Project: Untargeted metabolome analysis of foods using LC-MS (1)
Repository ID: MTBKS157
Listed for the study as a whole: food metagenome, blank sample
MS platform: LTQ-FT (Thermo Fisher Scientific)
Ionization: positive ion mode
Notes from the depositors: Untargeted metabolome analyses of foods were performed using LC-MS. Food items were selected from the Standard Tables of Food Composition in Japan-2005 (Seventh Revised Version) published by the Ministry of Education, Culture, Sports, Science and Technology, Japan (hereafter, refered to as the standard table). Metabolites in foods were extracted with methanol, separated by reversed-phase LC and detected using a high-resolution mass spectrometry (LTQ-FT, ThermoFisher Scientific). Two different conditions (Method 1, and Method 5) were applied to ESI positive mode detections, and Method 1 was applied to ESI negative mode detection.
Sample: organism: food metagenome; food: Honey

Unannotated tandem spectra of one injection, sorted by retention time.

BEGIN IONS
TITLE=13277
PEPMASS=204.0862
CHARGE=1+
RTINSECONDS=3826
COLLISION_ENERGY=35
95.953 14
113.917 63
126.003 25
127.004 3
137.961 37
143.991 19
150.044 7
155.954 23
162.094 3
167.997 100
185.988 38
END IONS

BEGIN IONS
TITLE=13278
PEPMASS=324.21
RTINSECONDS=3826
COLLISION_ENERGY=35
268.145 100
END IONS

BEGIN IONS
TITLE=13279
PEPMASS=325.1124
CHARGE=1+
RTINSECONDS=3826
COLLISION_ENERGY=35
182.086 4
185.088 5
212.162 7
214.222 5
215.065 12
222.061 3
229.275 4
240.190 8
248.202 5
259.982 14
263.120 5
268.165 29
269.170 100
270.145 26
279.241 3
280.208 7
290.085 73
307.270 5
308.142 35
END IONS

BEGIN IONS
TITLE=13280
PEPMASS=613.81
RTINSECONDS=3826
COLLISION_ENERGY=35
312.263 15
337.224 9
393.472 87
411.665 74
468.490 14
476.523 16
523.474 100
532.877 31
539.253 43
567.232 62
577.950 38
595.404 59
596.400 7
598.171 73
599.494 18
END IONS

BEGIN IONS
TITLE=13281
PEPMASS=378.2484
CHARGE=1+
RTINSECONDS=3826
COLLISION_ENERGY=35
118.868 5
121.088 10
126.013 8
126.933 6
151.114 14
154.902 18
170.170 6
171.102 5
173.015 7
176.181 5
178.861 6
198.215 5
203.138 7
240.867 10
267.103 9
281.917 12
287.784 7
313.242 9
342.739 100
347.897 37
348.672 17
360.922 65
END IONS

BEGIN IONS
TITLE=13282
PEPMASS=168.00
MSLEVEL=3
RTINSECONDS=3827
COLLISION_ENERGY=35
97.781 10
109.941 82
121.865 9
124.053 10
125.997 74
127.045 18
137.912 41
140.060 4
149.980 100
END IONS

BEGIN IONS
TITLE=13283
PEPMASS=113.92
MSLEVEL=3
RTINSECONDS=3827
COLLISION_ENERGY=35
95.943 100
END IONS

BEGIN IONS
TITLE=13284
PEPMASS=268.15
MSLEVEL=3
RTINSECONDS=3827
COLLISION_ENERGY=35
212.074 100
252.112 7
END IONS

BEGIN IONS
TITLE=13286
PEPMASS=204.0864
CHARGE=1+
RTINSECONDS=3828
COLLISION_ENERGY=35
95.897 16
113.978 60
125.990 23
126.955 4
137.887 29
143.984 14
150.025 7
156.049 23
167.992 100
186.088 33
END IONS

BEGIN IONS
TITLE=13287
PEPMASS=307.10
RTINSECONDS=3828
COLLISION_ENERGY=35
144.965 16
153.085 7
180.978 4
182.019 12
201.192 11
217.213 39
229.224 11
235.104 5
241.065 13
243.272 3
246.959 5
261.172 29
263.312 8
265.217 6
271.279 7
278.951 9
289.027 100
END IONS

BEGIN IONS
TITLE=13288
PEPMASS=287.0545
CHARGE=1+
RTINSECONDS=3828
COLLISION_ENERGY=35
126.964 67
145.099 15
169.099 10
175.073 4
185.049 6
198.872 12
215.030 5
219.078 4
222.930 3
227.157 4
228.220 5
229.268 3
241.071 9
243.186 11
244.054 3
247.306 5
253.138 36
260.970 7
267.845 4
270.072 9
271.154 100
280.190 40
END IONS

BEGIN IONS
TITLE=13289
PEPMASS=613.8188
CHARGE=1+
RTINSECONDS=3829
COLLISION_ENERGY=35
197.168 9
279.190 18
293.254 17
309.215 15
358.019 13
361.065 12
369.010 15
400.432 9
420.495 8
430.852 6
437.298 8
448.381 8
464.490 14
468.488 10
472.372 18
473.970 6
499.219 17
571.402 49
585.192 16
595.267 100
596.293 73
599.385 9
END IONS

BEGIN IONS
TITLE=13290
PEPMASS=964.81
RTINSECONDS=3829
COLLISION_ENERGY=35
376.968 21
626.907 10
660.663 12
679.236 62
681.232 42
915.349 49
924.733 50
951.075 100
END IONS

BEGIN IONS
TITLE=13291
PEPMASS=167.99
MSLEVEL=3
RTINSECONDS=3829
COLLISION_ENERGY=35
109.960 100
122.083 8
123.997 8
125.305 21
126.115 80
126.976 23
137.865 36
140.108 11
150.021 72
END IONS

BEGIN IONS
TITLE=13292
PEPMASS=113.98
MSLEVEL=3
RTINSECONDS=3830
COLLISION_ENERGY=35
95.950 100
END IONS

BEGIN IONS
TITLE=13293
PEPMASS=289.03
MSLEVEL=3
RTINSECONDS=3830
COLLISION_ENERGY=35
127.056 11
147.051 5
175.406 6
179.186 14
193.002 11
205.000 3
211.351 6
213.007 19
215.990 8
229.054 8
235.336 20
243.016 12
253.191 22
261.164 42
265.059 5
271.092 100
END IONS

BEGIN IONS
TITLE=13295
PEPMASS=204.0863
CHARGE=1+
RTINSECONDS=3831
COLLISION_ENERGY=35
95.893 19
113.900 67
125.998 25
127.047 3
137.896 27
143.948 15
150.018 10
155.945 25
162.092 4
167.944 100
186.029 32
END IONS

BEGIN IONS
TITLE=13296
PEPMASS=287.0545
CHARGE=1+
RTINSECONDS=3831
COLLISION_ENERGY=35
110.927 9
120.943 23
124.991 5
132.901 22
136.892 6
147.079 5
152.895 17
165.037 77
170.886 10
185.155 6
186.122 6
197.188 12
203.171 9
212.959 53
231.078 42
241.064 100
245.010 10
257.893 36
259.060 35
269.101 65
270.114 11
278.266 5
END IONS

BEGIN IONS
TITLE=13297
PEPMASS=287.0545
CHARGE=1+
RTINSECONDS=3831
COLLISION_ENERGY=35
126.943 48
153.092 5
175.113 4
193.074 4
199.180 13
200.002 9
209.223 4
211.037 6
215.256 5
222.942 5
227.191 5
229.075 5
234.939 9
241.216 5
243.081 9
245.149 5
252.961 30
253.771 8
261.207 4
271.020 100
272.007 8
280.107 12
END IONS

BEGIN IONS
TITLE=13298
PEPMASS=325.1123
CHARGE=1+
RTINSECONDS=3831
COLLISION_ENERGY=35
144.932 11
162.900 5
183.009 4
212.084 6
214.886 8
227.144 7
230.104 4
236.074 4
245.184 8
246.100 4
250.942 4
254.039 3
260.175 5
268.258 28
269.242 100
270.150 36
272.074 28
289.956 91
298.105 12
308.129 29
317.887 7
END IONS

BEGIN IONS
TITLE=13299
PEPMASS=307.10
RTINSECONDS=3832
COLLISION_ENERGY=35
139.030 3
144.984 28
217.209 10
225.271 5
228.921 4
241.043 10
242.997 7
258.925 3
261.030 8
262.824 4
266.171 9
271.031 18
278.971 8
288.984 100
290.069 3
END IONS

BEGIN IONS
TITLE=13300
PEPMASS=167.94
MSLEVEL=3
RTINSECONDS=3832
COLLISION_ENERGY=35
97.804 4
108.947 4
109.993 68
121.987 18
124.066 13
125.029 6
125.944 100
126.907 19
138.018 71
139.759 14
149.944 85
END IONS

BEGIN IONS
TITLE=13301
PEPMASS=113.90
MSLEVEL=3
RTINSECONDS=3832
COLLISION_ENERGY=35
95.975 100
END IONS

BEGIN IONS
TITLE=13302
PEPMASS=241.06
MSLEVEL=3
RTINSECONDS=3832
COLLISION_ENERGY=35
133.131 19
212.978 100
214.653 3
END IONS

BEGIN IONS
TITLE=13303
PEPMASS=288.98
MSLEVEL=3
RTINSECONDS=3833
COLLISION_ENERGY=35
271.115 100
END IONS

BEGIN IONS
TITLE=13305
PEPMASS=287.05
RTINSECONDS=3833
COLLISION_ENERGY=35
120.866 8
133.065 8
152.895 38
153.912 8
157.032 9
164.991 63
168.944 6
175.100 6
178.153 9
185.102 6
188.927 11
197.018 18
203.021 16
204.945 8
213.105 81
231.122 26
241.049 100
241.900 15
256.048 13
258.109 51
259.189 60
269.176 85
END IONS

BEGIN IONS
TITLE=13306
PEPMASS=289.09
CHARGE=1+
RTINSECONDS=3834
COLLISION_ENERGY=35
98.981 4
120.988 5
126.922 48
137.147 4
143.973 5
165.213 6
171.068 7
187.002 4
191.119 3
215.013 12
216.911 3
223.130 20
225.002 3
235.139 14
243.094 23
247.129 4
253.198 19
271.062 100
280.089 10
END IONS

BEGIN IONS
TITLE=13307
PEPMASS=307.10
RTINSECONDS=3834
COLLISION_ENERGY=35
145.008 34
152.936 4
177.216 3
181.092 10
187.112 8
206.058 3
210.886 5
213.224 4
217.122 8
247.208 5
258.991 6
261.062 22
271.106 28
279.076 15
289.220 100
END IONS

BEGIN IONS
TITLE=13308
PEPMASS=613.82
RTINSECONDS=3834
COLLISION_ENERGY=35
254.159 15
328.243 19
349.129 14
431.130 12
443.233 22
452.132 27
462.067 22
468.900 18
494.154 47
513.623 23
521.284 41
531.300 13
533.450 15
537.412 12
567.789 11
576.228 14
577.100 18
583.452 14
584.550 37
586.218 15
595.381 100
596.361 61
END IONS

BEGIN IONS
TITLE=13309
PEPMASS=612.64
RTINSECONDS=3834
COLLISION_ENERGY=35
234.112 18
247.251 9
257.250 14
297.193 17
326.202 10
383.759 9
396.193 15
403.205 13
431.839 26
449.002 10
457.478 7
461.525 13
473.531 7
488.103 9
512.102 15
522.487 27
523.980 16
582.031 9
583.235 17
584.038 19
594.140 100
595.302 25
END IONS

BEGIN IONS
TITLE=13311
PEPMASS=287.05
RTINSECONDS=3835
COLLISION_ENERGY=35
111.024 11
120.902 21
133.066 17
138.030 9
146.887 13
152.937 25
165.086 56
169.006 9
196.948 44
213.030 61
214.190 8
230.059 7
231.059 33
236.951 6
241.165 97
242.114 14
243.173 13
246.005 7
258.104 46
259.181 32
268.957 100
278.740 9
END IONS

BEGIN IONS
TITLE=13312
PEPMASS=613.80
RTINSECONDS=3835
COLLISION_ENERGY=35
188.090 21
252.201 13
277.084 6
342.168 11
358.082 26
394.822 53
427.421 20
433.297 37
434.264 17
453.468 31
505.282 20
523.136 16
543.475 13
551.519 23
567.415 44
569.384 17
578.483 23
586.197 10
595.302 100
END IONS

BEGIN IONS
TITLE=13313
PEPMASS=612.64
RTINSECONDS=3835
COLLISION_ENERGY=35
265.138 16
311.244 25
417.496 6
432.345 13
444.260 24
455.888 15
476.525 9
486.546 34
491.782 24
522.290 49
524.020 68
563.255 13
568.279 26
569.578 20
582.492 51
594.495 100
595.355 42
END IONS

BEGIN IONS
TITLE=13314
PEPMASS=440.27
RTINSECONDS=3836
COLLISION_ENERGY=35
133.015 10
187.063 9
194.132 17
225.138 9
226.061 7
249.243 13
326.237 6
337.256 9
340.031 35
350.004 52
369.430 8
384.045 16
386.851 73
388.817 11
394.924 19
396.332 20
398.878 9
405.384 17
411.127 16
419.200 6
422.284 100
423.141 25
END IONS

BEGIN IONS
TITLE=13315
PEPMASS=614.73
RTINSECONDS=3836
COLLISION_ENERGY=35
371.356 71
377.371 37
404.968 65
425.095 36
466.336 31
484.520 80
510.713 58
512.519 21
533.044 65
554.326 57
561.529 29
567.792 40
570.246 25
571.143 42
596.384 100
END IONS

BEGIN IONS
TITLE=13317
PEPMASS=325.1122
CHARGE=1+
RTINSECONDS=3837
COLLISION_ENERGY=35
126.946 7
144.868 11
162.953 13
180.153 6
185.124 4
222.938 7
235.041 4
240.733 3
247.146 3
252.891 11
258.747 18
268.275 44
269.182 57
271.001 41
288.987 100
307.158 36
END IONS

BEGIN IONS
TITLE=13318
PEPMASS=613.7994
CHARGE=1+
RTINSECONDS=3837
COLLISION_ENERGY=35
232.278 18
244.284 17
253.111 28
327.317 100
336.357 15
353.152 17
365.253 18
372.016 37
432.865 15
457.271 21
511.153 17
512.696 15
531.383 15
540.262 30
547.154 13
555.962 13
567.646 16
581.441 54
586.461 17
595.082 96
596.456 73
606.385 25
END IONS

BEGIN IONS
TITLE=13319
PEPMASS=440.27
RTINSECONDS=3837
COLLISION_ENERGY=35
203.104 7
204.223 8
206.851 7
209.188 12
279.273 20
325.300 13
326.132 8
327.338 8
349.314 13
350.345 22
367.217 10
379.310 8
380.059 11
382.986 7
387.069 20
391.749 20
394.081 20
395.165 19
402.013 11
404.246 60
422.273 100
423.325 9
END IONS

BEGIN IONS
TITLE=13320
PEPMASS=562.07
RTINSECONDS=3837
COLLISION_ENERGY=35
264.716 8
355.159 11
379.135 10
400.378 10
405.069 7
418.487 14
441.431 6
444.082 13
455.232 7
462.320 14
489.157 41
494.119 7
511.941 14
512.789 10
514.520 8
515.407 16
517.513 9
518.152 24
532.656 7
535.007 10
543.958 100
544.754 25
END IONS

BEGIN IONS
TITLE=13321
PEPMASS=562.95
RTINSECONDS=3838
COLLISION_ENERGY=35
197.920 15
258.322 16
352.192 34
353.430 32
376.277 46
378.881 22
383.380 14
465.147 22
473.190 41
477.354 100
524.852 18
526.700 13
544.527 65
545.372 46
END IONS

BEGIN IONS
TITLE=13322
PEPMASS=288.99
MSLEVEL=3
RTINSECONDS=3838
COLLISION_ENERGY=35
100.177 45
108.922 42
175.140 62
184.817 31
252.935 83
271.269 100
END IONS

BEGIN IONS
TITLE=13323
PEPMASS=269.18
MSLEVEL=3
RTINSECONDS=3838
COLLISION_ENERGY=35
212.013 25
213.081 100
253.201 9
END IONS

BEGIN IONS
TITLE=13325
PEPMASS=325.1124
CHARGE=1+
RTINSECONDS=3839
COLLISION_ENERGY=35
126.982 3
145.072 5
162.893 8
212.028 3
247.085 3
253.051 7
268.154 90
269.247 45
271.013 19
288.841 100
307.136 26
END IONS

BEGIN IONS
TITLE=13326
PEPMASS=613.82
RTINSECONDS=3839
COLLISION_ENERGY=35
295.349 12
316.191 15
329.205 20
348.419 35
383.121 29
395.281 22
420.492 16
433.408 76
441.319 35
442.077 11
495.475 12
508.195 19
513.051 18
527.199 13
528.279 19
567.296 31
595.219 100
END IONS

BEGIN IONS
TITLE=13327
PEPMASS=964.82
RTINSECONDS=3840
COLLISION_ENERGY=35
613.525 38
678.656 20
696.928 41
942.298 100
END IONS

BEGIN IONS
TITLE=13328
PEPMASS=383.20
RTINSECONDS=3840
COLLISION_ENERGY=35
185.215 6
207.134 9
209.110 5
211.152 6
227.086 5
237.004 5
239.113 10
253.180 5
255.098 13
257.267 7
267.241 5
295.186 19
297.342 15
301.808 6
309.309 29
311.186 9
313.295 10
342.390 7
347.262 14
364.436 29
365.332 100
366.249 5
END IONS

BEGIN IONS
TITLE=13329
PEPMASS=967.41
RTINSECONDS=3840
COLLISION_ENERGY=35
447.201 89
683.443 48
820.748 90
859.219 100
878.962 96
END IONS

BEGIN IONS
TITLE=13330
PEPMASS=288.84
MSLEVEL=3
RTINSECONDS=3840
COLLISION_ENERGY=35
115.569 100
END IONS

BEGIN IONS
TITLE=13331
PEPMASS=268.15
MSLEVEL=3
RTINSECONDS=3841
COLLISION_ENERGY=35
212.136 100
END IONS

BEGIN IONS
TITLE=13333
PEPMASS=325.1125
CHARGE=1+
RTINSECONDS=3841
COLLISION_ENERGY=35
144.858 6
162.876 10
247.093 3
252.941 3
259.022 7
268.217 100
269.200 55
270.937 13
288.796 85
307.223 31
END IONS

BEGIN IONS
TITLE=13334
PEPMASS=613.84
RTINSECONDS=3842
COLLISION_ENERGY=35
354.212 52
368.247 8
398.411 13
399.146 9
437.426 23
495.374 6
551.257 22
555.198 33
567.392 30
584.834 14
595.806 100
596.782 63
END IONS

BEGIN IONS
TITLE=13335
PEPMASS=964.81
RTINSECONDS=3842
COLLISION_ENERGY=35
494.737 14
533.273 24
604.555 32
679.324 100
866.422 42
893.190 19
920.030 39
950.449 57
END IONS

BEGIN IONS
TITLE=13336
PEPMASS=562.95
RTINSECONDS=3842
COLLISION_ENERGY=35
183.219 8
212.198 29
323.209 62
350.704 12
408.302 9
425.259 33
434.372 10
455.379 29
467.399 100
474.029 35
499.740 24
504.381 56
516.495 48
526.083 9
544.625 65
545.413 17
554.644 44
561.204 15
END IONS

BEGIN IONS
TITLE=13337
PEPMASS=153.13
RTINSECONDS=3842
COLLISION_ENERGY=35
70.879 7
93.022 17
95.039 4
107.011 10
109.025 4
135.078 100
END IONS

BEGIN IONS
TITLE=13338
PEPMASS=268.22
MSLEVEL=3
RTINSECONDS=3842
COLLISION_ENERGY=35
138.991 11
184.371 8
212.185 100
213.231 63
END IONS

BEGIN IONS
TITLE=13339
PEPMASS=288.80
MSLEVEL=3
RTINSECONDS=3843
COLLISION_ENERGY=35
198.872 35
252.764 100
END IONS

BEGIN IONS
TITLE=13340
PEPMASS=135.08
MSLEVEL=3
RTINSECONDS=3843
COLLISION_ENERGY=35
92.895 35
107.054 100
119.115 8
END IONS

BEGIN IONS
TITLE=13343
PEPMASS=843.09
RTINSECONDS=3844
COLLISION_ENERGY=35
448.454 13
490.716 28
545.115 24
679.529 87
690.446 52
734.868 26
781.658 26
798.556 24
824.307 69
825.540 100
END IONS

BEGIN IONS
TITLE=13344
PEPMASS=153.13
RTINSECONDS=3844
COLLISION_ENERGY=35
92.909 14
106.932 7
109.010 5
134.988 100
END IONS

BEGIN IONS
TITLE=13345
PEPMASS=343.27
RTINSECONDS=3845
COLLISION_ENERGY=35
165.044 3
211.046 4
289.728 3
297.112 6
325.339 100
END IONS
